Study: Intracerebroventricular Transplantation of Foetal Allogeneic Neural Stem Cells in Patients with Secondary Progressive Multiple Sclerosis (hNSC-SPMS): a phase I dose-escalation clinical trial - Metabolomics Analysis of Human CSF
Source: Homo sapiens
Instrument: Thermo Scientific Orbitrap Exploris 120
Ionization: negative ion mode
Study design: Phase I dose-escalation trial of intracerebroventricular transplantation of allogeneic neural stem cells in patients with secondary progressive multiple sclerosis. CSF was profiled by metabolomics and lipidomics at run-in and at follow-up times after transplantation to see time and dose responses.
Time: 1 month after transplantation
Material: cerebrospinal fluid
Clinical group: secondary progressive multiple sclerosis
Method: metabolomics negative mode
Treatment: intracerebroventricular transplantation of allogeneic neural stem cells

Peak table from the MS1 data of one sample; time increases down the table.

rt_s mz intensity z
194 587.3393 7.8e5 1
194 400.3069 7.4e5 1
194 283.2643 3.6e5 1
194 443.2422 2.9e5 1
194 304.9643 1.6e5 -
194 569.3287 1.3e5 -
194 715.6095 1.2e5 -
194 641.5727 1.1e5 1
194 669.2986 9.2e4 -
194 525.0762 7.9e5 1
194 509.0645 4.3e5 -
194 657.1382 2.9e5 1
194 822.1176 1.6e5 -
194 567.0883 1.5e5 -
194 614.3580 9.8e4 -
194 198.9316 8.2e4 -
194 515.2816 7.9e4 -
194 701.1640 7.9e4 -
195 731.0666 1.0e6 1
195 377.0038 7.5e5 1
195 729.0688 4.8e5 -
195 539.0934 1.7e5 -
195 755.5269 1.2e5 -
195 540.0935 1.1e5 -
195 599.0604 7.7e4 -
195 453.0372 7.6e4 -
195 730.0690 4.4e5 -
195 789.0351 3.7e5 1
195 731.1208 2.4e5 1
195 174.8872 1.7e5 -
195 746.1364 1.5e5 -
195 717.1052 1.3e5 -
195 680.5495 1.0e5 -
195 875.1430 8.1e4 -
195 100.9336 7.7e4 -
195 299.0809 7.6e4 -
195 137.8918 7.5e4 -
195 136.0265 7.0e4 -
195 91.0220 2.2e5 -
195 135.8948 1.9e5 -
195 217.8538 8.5e4 -
195 158.9118 8.0e4 -
195 168.9894 7.5e4 -
195 655.1413 4.6e5 1
195 639.1280 1.9e5 1
195 112.9550 9.2e4 -
196 80.9168 5.6e5 -
196 726.1425 2.1e5 -
196 801.1080 1.7e5 -
196 256.8463 1.2e5 -
196 118.0159 1.1e5 -
196 636.1279 8.0e4 -
196 857.0933 5.7e5 1
196 884.1117 1.0e5 -
197 92.0252 3.5e5 -
197 935.1275 1.4e5 -
197 101.0244 9.4e4 -
197 802.1094 1.6e5 -
197 121.9440 1.3e5 -
198 669.1206 9.4e5 1
198 803.1062 6.6e5 1
198 447.0645 6.5e5 -
198 797.1454 6.2e5 1
198 119.9470 4.3e5 -
198 92.9280 3.1e5 -
198 533.3522 2.9e5 -
198 146.9660 2.8e5 -
198 579.0702 2.7e5 1
198 173.0252 2.6e5 -
198 652.1596 2.5e5 1
198 365.1641 2.4e5 -
198 658.0972 2.4e5 -
198 735.1437 2.0e5 -
198 143.9914 1.8e5 -
198 226.0249 1.8e5 -
198 536.3811 1.6e5 -
198 74.9908 1.4e6 -
198 93.0189 1.2e6 -
198 150.0092 6.8e5 -
198 669.1750 6.1e5 1
198 299.0264 4.3e5 -
198 956.1510 4.0e5 1
198 419.1515 3.4e5 -
198 467.2865 3.1e5 -
198 701.5941 3.0e5 -
198 316.0573 2.8e5 -
198 641.1072 2.0e5 -
198 519.3905 1.7e5 -
198 659.0987 1.7e5 -
198 275.0544 1.0e6 -
198 387.0973 6.7e5 1
198 277.0514 5.9e5 -
198 93.0013 5.7e5 -
198 795.1477 5.6e5 1
198 299.0988 5.2e5 -
198 593.3730 2.8e5 -
198 317.0549 2.4e5 -
198 512.3618 2.2e5 -
198 226.0616 2.2e5 -
198 421.1487 1.5e5 -
198 359.0842 1.3e5 -
198 569.3288 1.3e5 -
198 132.8679 1.3e6 -
198 351.2515 2.4e5 -
198 66.0098 1.5e5 -
198 115.0037 1.5e5 -
198 136.8617 1.3e5 -
199 136.8917 5.4e5 -
199 161.9136 2.0e5 -
199 276.0539 1.3e5 -
199 158.8709 1.2e5 -
199 179.0349 1.0e5 -
199 160.9115 9.8e4 -
199 217.8540 9.2e4 -
199 685.1154 5.4e5 1
199 523.0625 5.3e5 1
199 269.2487 5.1e5 -
199 463.0958 4.7e5 -
199 433.0664 3.9e5 -
199 599.5439 2.6e5 -
199 723.0901 1.9e5 -
199 389.0940 1.5e5 -
199 449.0776 1.1e6 1
199 301.0058 7.0e5 -
199 581.1402 6.3e5 1
199 527.0879 3.5e5 -
199 491.0905 3.0e5 -
199 201.9062 1.2e5 -
199 224.8033 7.1e4 -
199 216.8538 4.1e5 -
199 500.0901 1.9e5 -
199 93.0204 1.3e5 -
199 660.0953 1.3e5 -
199 176.8842 8.3e4 -
199 955.1229 7.2e4 -
200 221.1215 4.1e5 -
200 65.0145 3.0e5 -
200 951.1249 2.8e5 1
200 174.8871 1.8e5 -
200 127.0013 7.6e4 -
200 132.8679 1.1e6 -
200 595.1018 7.5e5 1
200 391.3058 2.0e5 -
200 94.9808 1.4e5 -
200 126.9359 7.1e4 -
200 824.1452 4.2e5 1
200 94.9251 2.2e5 -
200 653.4592 1.4e5 -
200 569.3286 1.3e5 -
200 172.9579 9.0e4 -
201 677.5496 3.7e5 1
201 588.3416 2.0e5 -
201 627.5570 1.8e5 1
201 281.2485 1.5e5 -
201 590.3392 8.7e4 -
201 524.0801 8.4e4 -
201 680.5499 7.7e4 -
201 702.5972 1.2e5 -
201 617.4823 2.1e5 1
201 277.1843 9.6e4 -
201 535.4024 6.4e4 -
201 815.1788 3.9e5 -
201 837.1858 3.2e5 1
201 641.5727 2.8e5 1
201 613.5415 2.4e5 1
201 473.3853 2.3e5 1
201 477.2890 2.2e5 1
201 455.2314 1.4e5 -
201 818.1778 1.2e5 -
201 831.6940 9.3e4 -
201 785.6698 8.7e4 -
201 639.5570 7.3e4 -
202 283.2642 1.1e6 1
202 816.1790 3.5e5 -
202 683.5831 2.0e5 1
202 146.0347 1.3e5 -
202 253.2173 1.1e5 -
202 420.2960 8.2e4 -
202 128.9605 6.7e4 -
202 806.1046 6.7e4 -
202 163.0400 6.4e4 -
202 312.1722 1.4e5 -
202 873.6504 9.3e4 -
202 819.1771 7.0e4 -
202 817.1775 2.3e5 -
202 679.5463 2.3e5 -
202 571.3258 8.2e4 -
202 227.2017 8.0e4 -
203 821.1163 5.2e5 1
203 443.2420 3.4e5 1
203 822.1663 2.9e5 1
203 225.0620 1.2e5 -
203 885.1123 8.9e4 1
203 795.1471 9.0e5 1
203 857.0928 4.0e5 1
203 371.0657 2.2e5 -
203 861.0901 1.9e5 -
203 172.9580 9.2e4 -
203 612.1331 9.2e4 -
203 631.0785 6.5e4 -
203 875.1606 4.4e5 1
204 746.1682 4.6e5 1
204 729.1780 3.0e5 1
204 314.0823 2.4e5 -
204 581.1408 6.9e4 -
204 951.1249 2.1e5 -
204 668.1416 7.7e4 -
204 750.1641 6.8e4 -
204 952.1251 2.2e5 1
204 256.8463 1.8e5 -
204 611.1329 1.8e5 -
204 93.0206 1.5e5 -
204 803.1603 1.1e5 -
204 575.1063 8.7e4 -
204 669.2988 7.5e4 -
205 871.1098 1.2e5 -
205 654.0886 1.1e5 -
205 136.8632 3.3e5 -
205 80.0016 9.0e4 -
205 795.1665 7.3e4 -
205 649.1074 7.2e4 -
205 80.9168 5.4e5 -
205 269.2486 3.5e5 1
205 825.1426 1.2e5 1
205 653.0883 1.2e5 -
205 861.0743 3.6e5 1
205 93.0206 1.3e5 -
206 896.1543 6.4e5 -
206 365.2464 3.4e5 -
206 864.0741 1.2e5 1
206 872.1092 1.2e5 -
206 535.4027 6.8e4 -
206 929.1327 1.0e6 1
206 803.1062 7.0e5 -
206 804.1065 6.1e5 1
206 897.1530 3.2e5 1
206 611.0965 1.2e5 -
206 835.1318 9.7e4 1
206 737.1232 9.7e4 -
207 731.0671 1.1e5 -
207 821.1165 2.0e5 -
207 667.1414 1.4e5 -
207 935.1268 1.2e5 1
207 557.0773 8.6e4 -
207 519.1036 6.1e5 1
207 857.0927 3.6e5 1
207 579.1248 3.5e5 1
207 403.0921 1.7e5 -
207 555.0802 1.6e5 -
207 556.0801 9.8e4 -
207 535.1531 9.6e4 -
207 732.0671 9.1e4 1
207 511.1082 8.4e4 -
207 824.1142 7.7e4 -
208 475.1318 1.5e5 -
208 201.9061 1.4e5 -
208 161.9136 1.7e5 -
208 93.0205 1.6e5 -
208 819.1918 9.8e4 -
208 822.1662 4.6e5 1
208 498.0926 3.8e5 -
208 371.0659 3.5e5 1
208 89.0244 2.8e5 -
208 669.1208 2.1e5 -
208 94.9808 1.3e5 -
208 241.0389 1.0e5 -
208 256.2363 9.3e4 -
208 366.2498 7.9e4 -
208 351.2028 6.8e4 -
208 499.0895 5.7e5 -
208 126.9050 4.0e5 -
208 417.3405 2.0e5 -
208 793.1681 1.5e5 -
208 392.3093 1.1e5 -
208 877.1057 1.0e5 1
208 820.1914 9.0e4 1
208 671.1184 8.8e4 -
208 306.2011 7.0e4 -
208 171.8317 6.6e4 -
209 367.2618 9.0e5 1
209 376.2974 1.6e5 -
209 746.1675 8.4e4 -
209 153.8686 7.6e4 -
209 190.8847 8.0e4 -
209 919.0580 7.7e4 1
209 78.9189 4.8e5 -
209 155.0018 3.7e5 -
209 295.2643 7.4e4 -
210 647.1097 8.9e4 -
210 497.0928 1.1e6 -
210 149.0096 5.7e5 -
210 299.0265 2.9e5 -
210 119.9470 1.8e5 -
210 781.0941 8.1e4 1
210 143.9915 6.6e4 -
210 933.1291 3.9e5 1
210 956.1512 3.1e5 1
210 118.9696 9.2e4 -
211 78.9189 4.5e5 -
211 126.9050 4.1e5 -
211 225.0077 8.9e4 -
211 293.1793 8.8e4 -
212 126.9050 3.8e5 -
212 762.1499 3.5e5 1
212 314.0825 3.0e5 -
212 447.0641 2.1e5 1
212 824.1453 4.9e5 1
212 761.1498 3.9e5 -
212 373.0452 3.4e5 1
212 880.0857 1.5e5 1
212 92.0216 1.4e5 -
212 879.0852 1.2e5 -
212 146.9660 7.5e4 -
212 149.0096 6.5e5 -
212 803.1601 3.2e5 1
212 93.0206 1.7e5 -
212 283.0314 1.1e5 -
212 449.2946 7.2e4 -
212 136.8632 3.9e5 -
212 968.2241 2.8e5 1
212 315.0819 2.1e5 -
212 158.8709 1.9e5 -
212 138.8602 1.1e5 -
212 129.0557 1.1e5 -
212 948.2000 7.0e4 -
212 255.0878 6.5e4 -
213 159.9393 3.6e5 -
213 121.9440 6.9e4 -
213 141.0169 1.2e6 -
213 126.9050 4.1e5 -
213 74.9907 8.2e4 -
213 579.0704 9.3e4 -
213 171.8318 8.0e4 -
213 951.2339 7.3e4 -
214 670.1209 1.2e5 1
214 341.1740 5.9e5 -
214 167.8367 2.2e5 -
214 500.0895 2.0e5 -
214 797.1455 1.7e5 1
214 171.8318 8.7e4 -
214 884.1118 1.0e5 1
214 857.0928 7.0e5 1
214 126.9050 4.2e5 -
214 803.1060 3.1e5 -
214 821.1164 2.7e5 1
214 805.1051 1.9e5 -
214 947.2000 1.6e5 -
214 501.0864 1.2e5 -
214 731.0667 8.3e4 1
215 118.9328 2.8e5 -
215 343.1710 2.4e5 -
215 78.9189 5.1e5 -
215 735.1442 3.2e5 1
215 82.9541 1.2e5 -
215 366.2686 4.5e5 -
215 371.0659 3.6e5 1
215 474.3882 9.2e4 -
215 872.1093 7.1e4 -
215 342.1778 7.8e4 -
216 126.9050 4.1e5 -
216 449.3404 1.2e5 -
216 118.9183 5.0e5 -
216 425.0710 7.5e4 -
216 685.1151 7.4e4 -
216 873.1066 7.1e4 -
216 785.1097 1.7e5 -
217 295.2643 1.3e5 1
217 118.9269 1.1e6 -
217 748.1487 7.8e5 1
217 685.1518 4.7e5 1
217 136.8632 4.3e5 -
217 803.0865 2.6e5 1
217 167.8367 2.3e5 -
217 505.0510 2.2e5 1
217 367.2436 1.3e5 -
217 217.8540 1.3e5 -
217 861.0744 1.2e5 1
217 668.1419 1.2e5 -
217 669.1391 1.1e5 -
217 84.9931 7.9e4 -
217 806.1347 5.7e5 1
217 78.9189 4.9e5 -
217 667.1412 1.7e5 -
217 162.8663 1.3e5 -
217 150.0090 1.2e5 -
217 810.1317 7.9e4 -
217 523.0621 7.3e4 -
217 176.8842 7.1e4 -
217 786.1103 6.5e4 -
218 160.8692 1.3e5 -
218 134.8649 8.6e5 -
218 214.8593 6.9e4 -
218 125.8991 6.7e5 -
218 127.8973 3.9e5 -
218 169.8336 2.4e5 -
218 223.7982 1.8e5 -
218 171.8319 1.4e5 -
218 125.9003 9.7e5 -
218 118.9183 6.9e5 -
218 134.8661 5.7e5 -
